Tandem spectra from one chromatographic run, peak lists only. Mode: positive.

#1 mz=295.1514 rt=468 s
237.039|23
227.025|126
224.993|610
221.142|24
216.165|64
202.104|84
158.859|277
145.001|38
143.106|63
123.154|141
102.105|105
99.064|24
90.972|1000
85.014|28
84.100|39
81.100|81
73.069|123
64.908|29
56.938|50

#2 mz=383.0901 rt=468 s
364.827|27
343.062|30
325.220|45
324.785|27
323.010|56
314.924|34
287.200|27
268.956|28
266.975|41
264.788|25
262.943|34
260.100|38
256.852|39
255.080|22
246.957|71
244.747|34
242.005|216
216.075|82
211.040|22
209.083|25
208.759|24
206.960|30
203.036|1000
198.848|34
196.929|38
188.899|35
179.050|25
141.024|29
135.022|131
126.072|50
123.030|28
82.947|64
80.913|123

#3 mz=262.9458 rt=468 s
245.236|85
244.825|49
234.967|58
221.084|611
217.100|65
204.968|77
203.048|645
194.967|56
190.990|57
189.194|49
177.132|53
164.975|114
164.025|153
162.958|144
149.032|63
146.869|74
145.081|98
142.923|58
136.941|53
135.017|730
133.009|88
128.080|70
124.959|45
123.100|104
121.989|95
119.033|67
113.035|59
100.941|75
95.095|71
90.965|98
82.884|1000
80.900|426
68.943|50
64.913|139
57.940|51
56.982|54

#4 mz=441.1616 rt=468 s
423.174|138
383.091|154
381.089|179
373.046|180
352.233|387
344.857|145
342.811|91
341.171|273
324.915|135
322.966|203
315.108|312
304.983|277
302.140|113
301.209|135
293.084|86
266.806|92
265.082|132
261.060|98
246.997|232
244.977|136
236.988|203
203.169|118
189.058|177
184.124|293
178.958|115
176.991|91
158.919|195
140.154|570
134.993|259
122.980|214
119.136|105
102.086|595
99.022|1000
90.984|293
83.025|88
80.929|668

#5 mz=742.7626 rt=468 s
523.081|102
508.892|92
491.012|156
470.973|121
450.765|131
430.896|120
424.960|109
420.889|117
412.900|384
410.909|194
402.774|206
392.693|139
374.825|91
372.794|186
370.862|132
363.001|140
356.959|121
352.900|270
345.006|183
342.845|95
314.922|134
312.848|115
288.992|95
287.045|93
284.830|171
282.827|96
276.830|162
266.765|139
256.723|119
226.930|370
218.863|375
216.946|1000
208.874|143
158.978|181
90.952|196
80.967|168

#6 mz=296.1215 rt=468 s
296.118|871
279.121|49
278.100|43
252.978|320
240.164|38
227.957|206
226.852|105
225.949|1000
225.015|513
221.171|57
216.086|121
209.880|84
201.969|28
175.980|38
172.999|42
169.927|40
161.943|34
159.945|317
158.947|104
145.067|36
124.060|38
123.146|44
121.032|29
120.012|71
91.985|247
91.019|730
87.982|28
87.004|88
84.113|35
82.964|30
80.929|71
74.004|59
73.048|135
69.964|49
58.974|55
56.988|30

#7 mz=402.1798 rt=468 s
383.009|70
353.159|106
343.027|354
340.847|69
333.050|190
332.745|69
327.068|96
295.082|92
274.850|82
269.149|84
264.947|248
234.940|182
227.027|140
223.002|97
222.108|137
221.128|101
220.806|69
217.209|150
216.889|272
216.089|87
211.100|87
206.827|355
205.049|106
203.151|134
197.084|149
196.767|98
192.976|75
158.855|86
148.981|200
136.986|113
135.040|229
128.889|169
123.058|277
90.884|188
82.989|159
80.912|1000

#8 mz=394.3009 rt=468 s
376.245|249
345.881|496
334.152|194
294.300|322
290.205|209
287.035|281
284.248|195
265.114|250
256.228|236
253.123|209
246.148|327
217.026|356
216.124|453
213.049|452
210.053|406
209.111|305
202.112|657
199.987|618
193.024|726
186.922|232
185.173|419
184.139|378
176.017|193
145.080|227
144.165|192
143.080|880
126.116|189
124.005|289
123.071|1000
103.017|196
102.074|838
100.969|244
99.039|348
83.954|304
82.982|241
80.933|510

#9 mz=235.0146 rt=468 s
219.186|36
217.124|86
207.079|30
193.066|26
189.058|58
179.092|922
176.995|74
175.022|67
174.135|29
173.072|29
164.897|33
162.889|37
156.019|32
147.079|52
136.984|60
135.151|34
133.092|38
123.117|229
121.028|48
119.088|53
112.093|41
110.967|30
109.105|50
107.007|36
104.999|46
102.079|282
101.057|56
95.046|102
90.923|42
85.034|28
83.006|34
80.977|143
69.001|62
62.043|39
57.954|25
57.046|1000

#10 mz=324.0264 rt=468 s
306.332|121
305.969|60
295.943|57
266.040|132
264.046|105
256.011|169
245.881|60
239.009|60
227.864|120
204.014|67
203.134|81
202.039|489
196.041|89
194.121|87
184.016|165
182.965|172
163.997|1000
161.915|119
150.010|154
145.116|301
143.023|82
128.101|90
123.966|73
122.927|369
120.002|520
115.024|121
102.142|225
101.046|154
97.086|103
95.057|119
90.960|64
87.094|165
84.080|137
82.976|97
81.016|584
58.895|190

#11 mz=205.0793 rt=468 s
189.086|54
179.119|22
166.030|453
165.039|90
164.006|157
163.000|53
161.024|42
149.091|40
148.024|24
147.066|78
132.970|53
124.978|27
123.053|28
121.044|30
119.156|37
109.028|33
107.027|21
105.017|27
95.099|21
90.928|80
89.026|46
83.019|28
80.921|1000
73.075|32
69.003|23
67.035|21
66.050|23
56.961|58
54.938|21

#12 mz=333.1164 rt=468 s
315.050|31
305.116|31
292.914|33
287.097|41
274.890|109
273.198|59
272.783|36
268.717|27
264.926|63
244.952|28
236.924|45
216.970|142
216.175|117
215.101|42
209.022|49
206.947|56
204.882|29
202.098|109
196.966|140
188.914|53
167.035|70
158.968|83
148.944|56
145.014|60
143.034|135
135.040|254
128.866|76
124.064|28
123.118|129
115.024|44
98.893|39
96.953|31
90.944|187
84.009|32
82.980|62
80.974|1000

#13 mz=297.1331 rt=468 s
283.029|134
281.050|103
279.019|57
269.208|65
253.966|55
239.015|88
229.007|178
227.053|1000
226.160|95
225.818|64
225.065|385
223.070|137
210.991|79
209.050|76
182.985|67
181.154|78
171.023|171
165.080|63
160.968|404
132.995|267
123.013|55
121.098|73
111.111|94
109.020|66
97.022|91
93.013|140
91.009|594
88.994|89
85.068|100
82.944|212
80.869|516
79.002|285
72.958|184
69.048|140
56.985|226
54.945|174

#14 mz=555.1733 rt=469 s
436.872|199
423.360|187
418.980|472
416.186|149
381.186|147
368.879|233
367.106|157
366.747|266
360.950|212
358.991|181
350.866|358
341.293|164
321.017|173
308.969|175
301.145|243
298.900|541
298.149|267
292.949|215
291.105|164
282.928|271
278.932|152
252.916|285
249.086|157
240.913|1000
230.971|733
227.022|418
222.990|193
216.921|555
216.091|298
190.984|156
158.808|155
140.081|204
123.105|185
105.024|244
90.978|176
80.896|395

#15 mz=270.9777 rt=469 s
253.046|22
242.817|62
229.105|23
221.003|63
213.059|59
203.074|79
202.119|53
189.001|30
171.170|24
164.916|36
159.061|26
147.085|22
144.957|73
142.906|32
142.083|59
140.939|21
134.947|1000
130.093|24
123.060|76
117.030|82
104.978|404
97.094|32
94.992|26
91.057|71
88.910|27
88.025|31
82.933|101
80.953|118
62.962|22
57.899|33
56.993|29
55.012|21

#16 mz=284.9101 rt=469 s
269.029|21
242.964|37
226.972|22
224.995|26
216.968|52
202.072|23
158.880|52
149.007|109
143.984|22
143.042|32
142.054|32
135.019|26
123.073|37
99.048|33
90.974|307
88.016|28
84.043|30
82.943|30
80.889|1000
64.924|22
62.965|30

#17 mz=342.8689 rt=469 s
284.957|38
274.986|33
256.996|47
255.202|23
246.201|42
244.935|30
242.889|26
227.144|34
220.022|58
216.929|143
216.025|47
215.019|36
206.892|46
202.071|194
184.158|24
162.969|37
158.974|128
148.966|86
145.089|73
143.014|186
134.977|26
123.093|206
105.003|35
102.066|99
99.035|21
90.966|400
84.046|48
82.951|33
80.940|1000
56.972|25

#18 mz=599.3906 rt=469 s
499.312|321
467.345|55
459.470|35
459.083|50
424.301|20
416.322|40
385.282|479
367.229|21
324.091|29
302.140|191
298.168|1000
285.192|67
284.168|27
255.141|26
245.073|25
242.133|39
226.870|21
216.168|978
202.215|81
184.124|891
166.163|98
159.091|26
123.030|194
102.070|428
84.006|115
81.051|35

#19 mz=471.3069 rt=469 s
424.348|128
413.129|43
403.110|44
371.661|60
371.141|516
357.066|27
342.957|39
335.055|40
331.123|172
324.334|88
306.953|29
302.189|100
299.143|23
285.046|23
284.052|29
282.983|29
270.940|38
267.045|36
263.172|24
217.016|29
209.060|95
202.032|114
184.224|130
169.959|45
164.902|160
163.960|23
162.074|40
143.010|32
128.050|84
125.063|32
123.085|267
103.097|33
102.054|1000
82.956|28
81.016|62
62.015|38

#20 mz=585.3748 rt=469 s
537.878|44
527.451|81
485.361|311
467.285|168
453.214|49
449.519|78
449.132|65
416.162|53
402.160|161
385.279|600
381.002|40
371.248|883
345.085|67
341.086|67
328.131|86
324.206|90
302.110|125
285.074|64
284.178|1000
246.035|54
245.098|41
241.903|56
228.105|73
216.122|951
203.060|47
202.069|560
191.010|52
184.137|583
166.167|62
159.080|53
145.017|44
140.075|48
134.997|42
102.069|658
84.099|121
81.021|96

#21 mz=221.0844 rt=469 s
209.059|72
205.035|208
203.048|23
187.016|30
181.010|31
177.085|89
167.005|23
165.039|41
162.940|47
159.038|25
148.955|1000
145.027|33
135.078|50
133.085|30
123.135|66
121.067|59
109.021|48
107.130|62
104.992|60
101.052|32
99.004|21
96.962|75
95.069|46
93.086|99
92.010|27
91.032|297
89.046|37
83.023|53
81.020|65
75.031|94
73.982|44
72.906|219
58.967|25
56.920|38
54.891|29
44.921|63

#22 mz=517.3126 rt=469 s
517.309|1000
499.367|51
470.433|38
459.015|39
449.295|364
417.226|34
401.178|33
389.260|32
384.251|64
381.166|67
328.202|61
313.061|30
311.160|32
302.230|143
301.107|31
295.053|38
271.050|35
258.222|31
257.100|170
255.095|62
244.965|30
239.058|137
224.949|89
221.183|133
201.984|52
200.004|203
195.039|48
184.156|64
181.065|54
163.118|42
142.033|69
123.096|147
91.019|35
86.035|40
83.989|35
80.906|38

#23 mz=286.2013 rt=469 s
269.963|112
268.155|138
258.086|85
251.060|74
245.887|73
244.896|67
244.010|790
240.067|75
228.030|71
226.056|589
218.089|127
216.011|117
213.979|88
168.158|75
162.914|179
159.997|233
149.887|240
144.947|252
125.160|69
123.139|375
109.033|70
107.093|103
102.135|175
100.034|108
99.030|148
97.113|100
91.079|93
87.983|103
86.083|720
85.017|1000
83.104|144
81.013|468
74.105|94
71.048|104
58.008|157
57.000|283

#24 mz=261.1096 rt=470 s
243.115|70
225.033|21
219.076|48
217.172|22
215.215|26
203.025|140
200.988|40
177.031|51
160.090|27
158.907|22
149.014|47
145.051|63
143.011|37
134.992|700
133.067|24
123.159|22
120.073|25
105.026|27
82.916|124
80.936|1000
64.908|34
62.998|44
57.003|28

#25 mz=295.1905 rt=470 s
237.122|20
227.061|119
225.056|577
216.073|53
202.125|84
158.885|264
145.007|30
143.096|60
123.124|117
102.138|88
90.888|1000
85.028|24
84.101|38
81.038|77
73.036|109
64.889|22
56.984|40

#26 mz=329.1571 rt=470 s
311.023|71
270.956|327
268.993|114
261.043|56
255.195|228
242.928|126
239.814|55
229.132|91
222.045|101
221.039|64
216.126|101
215.000|71
213.032|66
203.059|830
202.187|64
197.086|147
191.115|52
189.000|57
183.024|164
181.061|141
174.873|67
164.989|59
162.947|135
149.041|86
144.964|84
142.986|54
136.966|116
134.954|1000
123.069|263
104.977|101
102.094|64
98.936|705
90.914|56
84.113|53
82.950|131
81.004|435

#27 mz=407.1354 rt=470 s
389.264|68
348.938|90
339.095|150
338.675|51
310.858|81
302.853|51
292.734|124
291.034|119
288.954|174
286.954|77
281.009|59
278.840|41
271.015|346
268.986|42
244.955|40
242.952|87
240.893|91
234.789|42
232.977|79
230.986|89
228.888|40
226.833|40
224.907|46
220.866|73
218.898|42
212.982|73
211.051|61
203.007|405
159.056|63
145.035|155
134.984|1000
123.109|63
104.996|85
98.958|48
82.952|129
80.996|274

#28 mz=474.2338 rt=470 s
442.198|22
374.148|26
359.057|21
341.152|22
332.956|22
286.220|29
260.122|547
242.139|30
220.122|42
217.111|31
216.174|1000
210.180|25
203.048|42
176.038|66
164.943|22
163.893|21
161.948|28
159.001|103
134.993|36
133.983|44
132.995|39
123.098|311
103.007|24
102.109|81
84.076|24
80.957|51

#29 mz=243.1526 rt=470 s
227.070|24
214.992|21
202.174|309
193.108|146
184.903|36
184.122|28
173.041|28
169.090|34
162.009|32
161.077|22
145.037|156
143.140|275
128.056|54
123.132|430
116.117|43
113.017|21
103.030|56
102.113|1000
99.030|29
95.112|46
85.064|139
84.069|86
83.040|35
81.044|220
67.020|52
61.990|151
57.946|40
56.973|167
55.005|30
43.928|60

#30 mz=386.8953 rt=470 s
347.080|64
344.819|65
328.959|203
319.159|83
282.881|97
270.980|273
268.724|71
265.198|64
255.103|127
250.960|197
246.155|74
242.881|63
241.081|89
231.012|73
227.021|145
225.122|85
222.956|83
220.999|125
208.906|81
206.932|66
203.005|125
202.044|78
192.982|83
191.041|225
189.034|63
182.990|127
148.966|98
145.001|83
143.029|201
134.966|1000
123.063|205
102.056|80
90.943|153
82.972|167
80.989|629
64.886|95

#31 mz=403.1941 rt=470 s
345.078|338
334.972|277
329.202|320
300.088|466
298.963|219
296.164|937
287.184|238
271.001|200
267.181|233
266.822|253
255.111|436
240.103|673
239.068|632
227.011|278
226.114|913
225.082|1000
223.020|206
222.065|617
221.069|572
219.011|292
216.967|389
208.945|321
198.972|339
197.044|391
185.046|223
171.080|374
162.898|198
150.050|257
149.049|337
136.995|314
123.027|535
99.994|276
98.983|818
90.936|460
82.942|368
80.962|757

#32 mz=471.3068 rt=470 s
428.288|46
414.007|53
404.185|47
390.099|60
372.307|389
371.241|99
332.185|140
331.204|66
315.222|47
289.333|43
284.242|64
258.224|807
249.883|48
246.213|62
234.116|57
216.757|41
216.201|1000
209.942|80
202.075|92
199.846|41
185.186|109
184.025|89
176.010|111
164.981|98
159.013|56
155.913|41
132.997|107
129.127|42
124.122|79
123.112|451
103.131|99
102.107|416
101.003|94
97.008|47
95.011|44
83.021|43

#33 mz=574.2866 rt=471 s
514.294|22
506.262|36
461.343|26
456.193|23
437.992|34
433.505|42
426.144|28
425.018|27
406.174|26
386.125|46
372.175|25
371.103|28
360.070|896
332.038|33
320.279|52
311.956|71
302.145|32
298.316|48
241.951|54
216.105|1000
206.868|21
195.239|23
190.815|39
184.062|31
176.028|162
174.888|23
166.089|28
159.886|37
159.018|262
145.015|46
143.032|23
133.034|27
123.104|299
114.903|37
97.028|21
80.948|54

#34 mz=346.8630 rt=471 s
329.136|52
291.158|61
288.898|199
286.952|129
279.163|81
278.718|121
271.071|48
247.010|123
246.147|80
231.240|56
230.831|134
228.880|52
227.008|50
224.079|333
220.916|211
218.997|112
210.961|146
207.110|63
206.066|56
202.071|59
169.011|49
162.897|71
161.033|54
158.881|136
144.975|52
142.956|174
135.002|63
124.088|65
123.157|101
105.019|125
103.081|82
102.009|296
100.011|73
90.991|492
82.907|360
80.985|1000

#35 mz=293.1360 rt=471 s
275.075|65
245.098|56
243.054|223
237.100|53
235.046|157
233.075|116
228.243|69
224.988|248
202.155|1000
193.090|326
177.115|100
175.045|71
172.903|110
171.139|55
166.909|85
164.806|57
164.108|56
145.008|248
142.985|261
123.119|667
121.011|73
104.990|350
102.089|776
101.048|553
98.981|83
97.067|56
95.080|51
90.938|119
84.085|94
82.928|114
80.923|499
64.979|51
62.935|54
61.994|95
57.976|129
57.022|115

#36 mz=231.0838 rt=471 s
213.226|197
203.045|171
184.959|192
175.053|112
171.061|100
162.978|311
161.065|146
158.981|150
156.988|95
155.000|79
149.005|89
147.170|91
143.032|66
133.015|113
129.067|67
121.073|60
119.061|56
115.075|79
107.084|89
104.916|896
102.113|80
101.134|59
99.100|83
97.081|60
95.079|56
91.077|73
87.052|65
85.031|63
82.890|129
80.912|671
68.986|70
67.061|58
64.957|1000
62.912|232
56.959|93
55.004|70

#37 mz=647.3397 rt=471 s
629.482|79
603.311|40
600.432|82
551.560|36
515.423|37
510.992|55
473.406|49
463.069|59
459.256|81
443.065|44
433.262|548
419.397|51
413.654|38
412.122|49
395.123|40
386.245|45
384.939|54
343.178|41
335.007|75
323.017|37
300.791|39
298.116|152
295.308|43
255.956|46
216.759|44
216.064|1000
203.075|57
202.206|87
201.787|43
197.155|81
166.120|86
164.908|42
159.035|45
134.929|73
133.015|75
81.016|61

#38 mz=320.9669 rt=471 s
303.056|104
302.252|40
281.048|40
275.225|58
270.828|60
263.259|69
262.821|186
261.062|135
253.035|288
247.200|57
245.127|39
235.076|73
221.097|69
216.184|82
215.052|48
207.022|44
204.976|82
203.096|984
193.073|96
190.948|85
186.887|61
184.912|222
184.128|40
158.943|63
145.001|137
144.125|63
143.082|189
140.901|165
135.026|1000
133.069|50
123.038|145
98.927|239
91.020|135
83.956|43
80.916|778
64.927|83

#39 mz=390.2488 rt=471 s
373.201|140
357.039|110
355.149|81
340.338|100
330.042|135
322.093|156
290.160|597
273.967|79
250.215|127
249.216|193
248.857|158
245.945|171
232.047|74
224.971|76
215.804|112
210.045|263
205.935|77
202.098|151
194.011|74
193.015|78
190.999|79
188.975|160
184.213|175
176.048|143
146.116|140
145.081|140
129.040|83
123.935|88
123.115|416
102.070|1000
100.924|77
99.986|71
99.044|117
85.090|77
84.016|200
80.930|173

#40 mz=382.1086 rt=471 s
364.264|82
363.915|82
324.109|150
321.914|128
313.930|212
261.997|66
258.902|63
249.981|87
246.133|78
243.926|69
241.000|1000
237.919|96
228.063|176
226.037|143
209.900|100
207.971|64
191.882|84
179.113|79
175.971|96
174.950|69
164.039|594
161.876|68
159.070|130
141.998|80
133.938|199
123.068|219
119.988|396
115.018|168
101.082|140
97.064|116
95.073|92
90.895|150
82.947|98
80.909|351
59.064|89
56.925|63

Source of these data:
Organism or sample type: Homo sapiens
Instrument: Orbitrap Eclipse
Material: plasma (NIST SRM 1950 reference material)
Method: MS/MS in quadrupole linear ion trap
Data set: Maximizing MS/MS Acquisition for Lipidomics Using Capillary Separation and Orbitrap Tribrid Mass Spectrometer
